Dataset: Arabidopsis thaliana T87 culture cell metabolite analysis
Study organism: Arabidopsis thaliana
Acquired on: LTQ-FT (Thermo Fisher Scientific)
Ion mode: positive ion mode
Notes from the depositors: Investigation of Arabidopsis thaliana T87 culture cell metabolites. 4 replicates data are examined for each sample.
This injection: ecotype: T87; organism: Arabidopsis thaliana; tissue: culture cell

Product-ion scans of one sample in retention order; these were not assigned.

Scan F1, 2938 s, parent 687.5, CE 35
strong (>30%): 575.4 574.5 573.4
medium (5-30%): 317.3 345.0
weak (<5%): 668.3 313.4 429.5 669.2 318.3

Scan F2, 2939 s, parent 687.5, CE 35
strong (>30%): 575.4 574.5 573.5
weak (<5%): 317.2 345.0 668.5 318.3

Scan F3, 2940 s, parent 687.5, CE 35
strong (>30%): 575.5 574.5 573.5
weak (<5%): 317.3 668.4 345.3 318.2

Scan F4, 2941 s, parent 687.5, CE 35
strong (>30%): 575.4 574.4 573.4
medium (5-30%): 317.3
weak (<5%): 345.1 668.3 669.3 313.3 506.7

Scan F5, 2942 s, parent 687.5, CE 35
strong (>30%): 575.5 574.5 573.4
medium (5-30%): 317.4
weak (<5%): 667.5 345.2 659.5

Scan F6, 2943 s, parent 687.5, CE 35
strong (>30%): 575.4 574.5 573.5
medium (5-30%): 317.3
weak (<5%): 668.4 345.1 669.3 659.3 506.8 430.0

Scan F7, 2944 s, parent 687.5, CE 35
strong (>30%): 575.5 574.4 573.4
medium (5-30%): 317.2
weak (<5%): 345.1 668.4 669.3 667.4 407.1 659.3

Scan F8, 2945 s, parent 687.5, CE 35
strong (>30%): 575.4 574.4 573.5
medium (5-30%): 317.2
weak (<5%): 668.4 430.1 318.4 429.0 667.4 313.4

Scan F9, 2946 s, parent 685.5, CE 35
strong (>30%): 573.4
medium (5-30%): 317.4
weak (<5%): 429.0 667.6 574.4 666.9

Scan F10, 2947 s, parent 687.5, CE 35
strong (>30%): 575.5 574.4 573.5
medium (5-30%): 317.3
weak (<5%): 668.4 669.3 318.3 430.2 667.4

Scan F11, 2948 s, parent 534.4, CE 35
strong (>30%): 499.3 355.1 515.2 516.3
medium (5-30%): 517.0 337.2 263.3
weak (<5%): 245.3 403.2

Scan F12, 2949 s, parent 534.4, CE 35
strong (>30%): 499.2 355.1 516.6
medium (5-30%): 515.2 337.4 263.2

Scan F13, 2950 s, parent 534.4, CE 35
strong (>30%): 499.3 355.1 516.8
medium (5-30%): 515.3 337.4 263.3
weak (<5%): 516.0 245.3

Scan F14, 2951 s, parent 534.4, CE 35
strong (>30%): 499.3 355.1 516.7
medium (5-30%): 337.4 515.2 263.2
weak (<5%): 245.3

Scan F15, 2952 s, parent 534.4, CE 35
strong (>30%): 499.2 355.1
medium (5-30%): 517.0 337.4 516.3 515.3 263.2
weak (<5%): 245.4

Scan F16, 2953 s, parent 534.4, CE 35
strong (>30%): 499.3 355.1 516.9
medium (5-30%): 337.3 515.2 263.2 516.1
weak (<5%): 245.3

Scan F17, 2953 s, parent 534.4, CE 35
strong (>30%): 499.2 355.1 516.8
medium (5-30%): 337.4 263.3 516.1 515.2
weak (<5%): 245.2

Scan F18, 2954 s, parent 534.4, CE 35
strong (>30%): 499.3 355.1 516.8
medium (5-30%): 337.3 515.2 263.3
weak (<5%): 245.2 515.9

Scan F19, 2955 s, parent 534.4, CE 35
strong (>30%): 499.2 355.0 516.7
medium (5-30%): 337.3 263.2 515.2
weak (<5%): 245.4

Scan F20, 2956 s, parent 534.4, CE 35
strong (>30%): 499.2 355.1 516.9
medium (5-30%): 337.4 263.2 515.2
weak (<5%): 245.3 516.0

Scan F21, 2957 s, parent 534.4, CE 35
strong (>30%): 499.2 355.1 516.7
medium (5-30%): 337.2 263.3 515.1
weak (<5%): 245.2

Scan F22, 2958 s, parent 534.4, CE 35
strong (>30%): 499.2 355.1 516.7
medium (5-30%): 337.3 515.2 263.3
weak (<5%): 516.1 245.3

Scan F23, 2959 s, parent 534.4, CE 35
strong (>30%): 499.3 355.1 516.8
medium (5-30%): 337.4 515.3 263.3
weak (<5%): 245.3

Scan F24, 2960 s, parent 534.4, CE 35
strong (>30%): 499.2 355.1 516.8
medium (5-30%): 337.3 515.2 263.2 516.1
weak (<5%): 245.4

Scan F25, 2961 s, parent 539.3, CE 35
strong (>30%): 203.1 259.2 377.2 278.5
medium (5-30%): 431.2 185.0 465.1 204.1 426.2 378.3

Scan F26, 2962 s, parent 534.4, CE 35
strong (>30%): 499.2 355.1 516.8
medium (5-30%): 337.3 515.2 263.3
weak (<5%): 245.3

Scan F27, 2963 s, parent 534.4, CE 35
strong (>30%): 499.2 355.1 516.7
medium (5-30%): 337.4 515.2 263.3
weak (<5%): 245.3

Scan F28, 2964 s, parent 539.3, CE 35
strong (>30%): 259.1 203.1 377.2
medium (5-30%): 471.4 278.6 429.5 521.5 452.9 425.3 260.0

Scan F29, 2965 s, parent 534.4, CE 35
strong (>30%): 499.2 355.1 516.8
medium (5-30%): 515.2 337.4 263.2
weak (<5%): 245.3

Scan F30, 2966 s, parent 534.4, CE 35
strong (>30%): 499.4 355.1
medium (5-30%): 516.8 515.2 516.1 337.3 263.3
weak (<5%): 245.2

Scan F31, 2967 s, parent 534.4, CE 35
strong (>30%): 499.2 355.2 515.2 516.8
medium (5-30%): 516.1 337.4 263.2
weak (<5%): 354.5 245.3

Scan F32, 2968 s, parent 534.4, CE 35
strong (>30%): 499.2 355.1 515.1
medium (5-30%): 516.9 516.2 337.3 263.2
weak (<5%): 245.2 403.2 487.1

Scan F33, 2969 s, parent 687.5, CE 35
strong (>30%): 575.4 573.5 574.4
medium (5-30%): 317.3
weak (<5%): 668.4 667.3 430.1 318.2

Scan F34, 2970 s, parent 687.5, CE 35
strong (>30%): 575.4 574.5 573.5
medium (5-30%): 317.3
weak (<5%): 668.3 667.3

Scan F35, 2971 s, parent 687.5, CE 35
strong (>30%): 575.4 573.4 574.4
medium (5-30%): 317.3
weak (<5%): 640.2 667.3 318.3 430.1 668.5

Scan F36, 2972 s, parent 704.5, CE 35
strong (>30%): 575.4 573.5 685.1 574.5 687.2 686.2
medium (5-30%): 684.4

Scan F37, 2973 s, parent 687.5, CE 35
strong (>30%): 575.4 574.5 573.4
medium (5-30%): 317.2
weak (<5%): 429.9 667.3 668.3 428.9 653.3

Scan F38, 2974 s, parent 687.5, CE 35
strong (>30%): 575.5 574.4 573.4
medium (5-30%): 317.2
weak (<5%): 318.2 430.0 668.3 641.2 313.3

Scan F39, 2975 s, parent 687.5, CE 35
strong (>30%): 575.5 573.4 574.5
medium (5-30%): 317.2
weak (<5%): 318.2 641.1 668.3 313.3 669.3 667.4

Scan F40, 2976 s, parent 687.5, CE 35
strong (>30%): 575.4 574.5 573.5
medium (5-30%): 317.4
weak (<5%): 429.1 668.4 430.0 431.0

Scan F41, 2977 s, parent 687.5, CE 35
strong (>30%): 575.4 574.5 573.5
medium (5-30%): 317.3
weak (<5%): 430.1 668.4 318.2 667.3

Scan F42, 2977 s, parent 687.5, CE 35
strong (>30%): 575.4 574.6 573.4
medium (5-30%): 317.3
weak (<5%): 313.4 430.0 667.4 641.1 431.1 653.3

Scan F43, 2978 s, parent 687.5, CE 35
strong (>30%): 575.4 574.4 573.4
weak (<5%): 317.3 429.2 668.5 431.3 318.3 667.5 430.3

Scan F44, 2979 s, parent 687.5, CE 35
strong (>30%): 575.4 574.4 573.4
medium (5-30%): 317.3
weak (<5%): 668.2 625.3 318.3 642.1

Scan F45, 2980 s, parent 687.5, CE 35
strong (>30%): 575.4 574.4 573.5
medium (5-30%): 317.3
weak (<5%): 668.4 318.4 313.3 430.0

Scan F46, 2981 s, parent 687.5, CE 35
strong (>30%): 575.5 574.5 573.5
medium (5-30%): 317.2
weak (<5%): 668.3 667.4 429.1 430.0 313.3

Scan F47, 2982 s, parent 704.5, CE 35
strong (>30%): 575.4 573.5 685.1 574.5 687.1 686.1
medium (5-30%): 684.4

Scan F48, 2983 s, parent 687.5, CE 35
strong (>30%): 575.4 574.4 573.5
medium (5-30%): 317.2
weak (<5%): 668.3 318.2 667.3

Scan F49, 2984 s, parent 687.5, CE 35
strong (>30%): 575.4 574.4 573.4
medium (5-30%): 317.2
weak (<5%): 407.0 668.5 429.1 430.0 667.5

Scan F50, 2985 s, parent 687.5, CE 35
strong (>30%): 575.4 573.4 574.5
medium (5-30%): 317.3
weak (<5%): 318.4 429.1 667.4 668.4 625.2 430.1

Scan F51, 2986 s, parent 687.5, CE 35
strong (>30%): 575.5 574.5 573.4
medium (5-30%): 317.3
weak (<5%): 429.8 669.2 431.0 313.3 667.5

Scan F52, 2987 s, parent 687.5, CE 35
strong (>30%): 575.4 574.4 573.4
medium (5-30%): 317.3
weak (<5%): 669.5 668.1 313.4 430.0 428.9

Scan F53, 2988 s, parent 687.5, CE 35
strong (>30%): 575.4 574.5 573.4
medium (5-30%): 317.3
weak (<5%): 667.1 668.3 669.3 430.1 431.0 313.4

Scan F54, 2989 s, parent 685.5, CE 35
strong (>30%): 573.4
medium (5-30%): 667.2 317.4
weak (<5%): 429.1 571.4 625.3 649.2

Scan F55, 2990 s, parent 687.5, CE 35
strong (>30%): 575.4 574.5 573.5
medium (5-30%): 317.4
weak (<5%): 603.3

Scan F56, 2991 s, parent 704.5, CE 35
strong (>30%): 575.4 685.0 573.4 687.0 574.4
medium (5-30%): 686.0
weak (<5%): 603.3

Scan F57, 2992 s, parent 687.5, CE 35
strong (>30%): 575.5 574.5 573.5
medium (5-30%): 317.3
weak (<5%): 668.2 430.1 431.1 429.1 669.4

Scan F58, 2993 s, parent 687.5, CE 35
strong (>30%): 575.4 574.4 573.4
medium (5-30%): 317.2
weak (<5%): 603.2 429.1 667.4 430.2 668.5 641.4

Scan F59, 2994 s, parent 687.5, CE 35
strong (>30%): 575.4 574.4 573.4
medium (5-30%): 317.2
weak (<5%): 603.3 318.3 668.6 313.4

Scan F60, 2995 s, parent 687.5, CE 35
strong (>30%): 575.4 573.5 574.5
weak (<5%): 317.2 668.3 313.4 318.3

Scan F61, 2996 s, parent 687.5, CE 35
strong (>30%): 575.5 574.4 573.4
weak (<5%): 317.3 667.3 603.4 318.4 429.0 669.0

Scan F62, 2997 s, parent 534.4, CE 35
strong (>30%): 355.1 516.8
medium (5-30%): 515.2 337.3 499.3 263.2
weak (<5%): 245.3 515.9

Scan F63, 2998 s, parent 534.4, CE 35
strong (>30%): 355.1 516.7
medium (5-30%): 337.3 515.2 499.4 263.2
weak (<5%): 245.4 515.9

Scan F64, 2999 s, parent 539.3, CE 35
strong (>30%): 377.3 259.1 521.4 185.1 425.3
medium (5-30%): 493.3 243.1 287.4 522.5 186.0

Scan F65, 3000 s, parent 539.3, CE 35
strong (>30%): 377.3 259.2
medium (5-30%): 522.4 378.3 521.5 185.1 523.0 279.0 455.8 528.5

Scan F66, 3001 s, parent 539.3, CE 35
strong (>30%): 377.3 259.0 185.0
medium (5-30%): 521.6 425.2 421.3 502.3 378.4 299.6 520.9

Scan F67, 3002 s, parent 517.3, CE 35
strong (>30%): 501.1 475.4 499.1 496.6 498.1 495.6 502.0 502.8 494.3 474.4

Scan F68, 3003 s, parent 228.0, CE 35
strong (>30%): 186.9
weak (<5%): 187.9

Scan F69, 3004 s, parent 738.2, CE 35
strong (>30%): 575.7 413.9 395.9 557.7 294.0
medium (5-30%): 275.9 455.9 566.8 485.9 306.0

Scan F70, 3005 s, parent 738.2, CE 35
strong (>30%): 575.8 413.9 396.0 557.7 294.0
medium (5-30%): 276.1 456.0 566.9 306.0 395.3

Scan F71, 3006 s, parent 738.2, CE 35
strong (>30%): 575.7 395.8 414.0 557.8 294.0
medium (5-30%): 276.0 456.1 566.9 413.3 306.0

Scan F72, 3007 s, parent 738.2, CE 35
strong (>30%): 575.7 414.0 396.0 557.8 294.0
medium (5-30%): 276.0 455.9 395.3 566.9 306.1

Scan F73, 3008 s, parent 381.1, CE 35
strong (>30%): 201.1 219.1
medium (5-30%): 220.1 349.8 364.3 363.2
weak (<5%): 343.9 202.1 318.2

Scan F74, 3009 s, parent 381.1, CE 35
strong (>30%): 201.0 219.0 299.5
medium (5-30%): 321.0 233.9 202.0 220.3 239.9 351.1
weak (<5%): 291.2

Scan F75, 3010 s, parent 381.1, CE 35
strong (>30%): 201.1 218.9 299.6 320.7
medium (5-30%): 270.5 301.2 321.3 350.6 285.0 351.5

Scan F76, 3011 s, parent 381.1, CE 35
strong (>30%): 320.8 219.0 299.8 200.9
medium (5-30%): 350.7 261.3 270.0 322.0 291.0 301.0

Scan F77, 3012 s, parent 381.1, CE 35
strong (>30%): 320.9 219.0 201.0 270.1
medium (5-30%): 299.5 336.1 322.1 350.8 358.7 290.9

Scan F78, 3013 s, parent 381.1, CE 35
strong (>30%): 320.9
medium (5-30%): 218.9 201.0 350.8 291.1 321.6 335.9 269.9 240.2 299.3

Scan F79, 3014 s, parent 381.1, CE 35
strong (>30%): 320.9 201.1
medium (5-30%): 350.9 321.6 291.1 219.2 299.8 269.7 300.8 240.0

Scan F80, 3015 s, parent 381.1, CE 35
strong (>30%): 320.8
medium (5-30%): 351.0 321.6 290.9 300.2 219.0 291.8 201.1 270.0 299.3

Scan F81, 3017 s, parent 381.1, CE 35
strong (>30%): 321.0
medium (5-30%): 291.0 321.7 201.1 219.0 350.9 335.8 269.8 240.3 300.3

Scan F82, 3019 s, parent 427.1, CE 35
strong (>30%): 320.8 380.9 261.0 350.8
medium (5-30%): 332.9 265.0 322.0 290.8 272.9 382.0

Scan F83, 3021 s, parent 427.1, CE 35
strong (>30%): 320.8 380.9 261.0 350.8
medium (5-30%): 332.9 265.2 290.9 321.8 382.0 273.0

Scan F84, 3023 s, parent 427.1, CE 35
strong (>30%): 320.9 380.9 261.0 350.8
medium (5-30%): 332.8 265.0 290.8 321.8 381.9 380.3

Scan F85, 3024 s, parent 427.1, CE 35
strong (>30%): 320.8 380.9 261.0 350.8
medium (5-30%): 332.8 265.0 381.9 291.0 321.9 262.1

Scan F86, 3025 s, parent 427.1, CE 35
strong (>30%): 320.8 380.9 261.0 350.8
medium (5-30%): 332.8 265.1 290.9 321.9 273.0 381.9

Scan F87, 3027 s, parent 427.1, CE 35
strong (>30%): 320.8 380.9 261.0 350.8
medium (5-30%): 332.8 265.0 321.8 381.9 290.9 272.9

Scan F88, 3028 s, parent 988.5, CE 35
strong (>30%): 941.2 918.7 942.4 963.7 956.0 926.3 949.4 924.7
medium (5-30%): 936.9 911.9

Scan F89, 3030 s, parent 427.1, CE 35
strong (>30%): 320.8 380.9 260.9 350.7
medium (5-30%): 332.9 265.0 382.0 321.9 290.8 403.1

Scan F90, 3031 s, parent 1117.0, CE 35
strong (>30%): 1068.8 1069.7 1083.5 1080.9 1088.7 1043.1 1098.7 1085.8 1089.6 1071.5

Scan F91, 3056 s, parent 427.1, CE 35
strong (>30%): 380.9 320.9 261.0 350.8 265.0
medium (5-30%): 365.7 332.9 398.4 408.0 381.8
